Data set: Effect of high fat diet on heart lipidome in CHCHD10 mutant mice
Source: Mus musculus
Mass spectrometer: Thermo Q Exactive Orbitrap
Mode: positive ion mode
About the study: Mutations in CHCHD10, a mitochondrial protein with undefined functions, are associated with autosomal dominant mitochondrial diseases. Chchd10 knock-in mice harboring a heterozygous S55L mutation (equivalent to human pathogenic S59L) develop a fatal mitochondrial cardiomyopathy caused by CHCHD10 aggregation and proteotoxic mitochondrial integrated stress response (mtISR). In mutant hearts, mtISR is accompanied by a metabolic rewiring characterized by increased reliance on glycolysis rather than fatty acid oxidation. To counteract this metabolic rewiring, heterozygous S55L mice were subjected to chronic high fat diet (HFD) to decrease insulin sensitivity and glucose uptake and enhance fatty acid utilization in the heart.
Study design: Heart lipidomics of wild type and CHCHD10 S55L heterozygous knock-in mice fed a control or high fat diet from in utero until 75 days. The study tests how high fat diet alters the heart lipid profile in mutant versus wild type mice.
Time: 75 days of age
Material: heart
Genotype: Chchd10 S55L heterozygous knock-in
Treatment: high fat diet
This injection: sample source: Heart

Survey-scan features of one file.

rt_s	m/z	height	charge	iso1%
1643	931.7748	2.3e5	1	64
1643	929.7593	1.9e5	-	-
1645	447.9039	2.9e5	-	-
1645	583.8794	2.5e5	-	-
1645	993.9522	2.3e5	1	65
1645	787.8414	2.2e5	-	-
1645	651.8665	2.2e5	-	-
1645	515.8920	2.1e5	-	-
1645	295.9566	2.0e5	-	-
1646	430.9139	8.4e5	-	-
1646	498.9014	6.3e5	-	-
1646	362.9262	6.0e5	-	-
1646	566.8890	5.8e5	-	-
1646	702.8635	4.9e5	1	13
1646	497.4798	4.4e5	2	70
1646	634.8763	4.2e5	-	-
1646	770.8515	4.2e5	-	-
1646	838.8390	3.3e5	-	-
1646	395.4109	3.2e5	-	-
1646	569.3645	2.3e5	1	30
1646	719.8542	2.2e5	-	-
1647	331.9887	3.4e5	3	67
1648	608.8770	3.8e5	-	-
1648	540.8895	3.0e5	-	-
1648	446.8877	2.1e5	-	-
1648	288.9217	1.9e5	-	-
1650	409.2713	3.2e5	-	-
1651	897.7296	3.1e6	1	61
1651	923.7452	2.7e6	1	67
1651	895.7142	2.6e6	1	61
1651	921.7295	2.3e6	1	58
1651	869.6989	1.2e6	1	48
1651	871.7141	1.1e6	1	66
1651	919.7138	9.9e5	1	58
1651	931.7079	6.3e5	-	-
1651	1164.3834	4.0e5	1	47
1651	1119.1765	3.4e5	-	-
1651	949.7602	3.1e5	1	51
1651	1123.3172	2.4e5	-	-
1651	947.7443	2.2e5	1	81
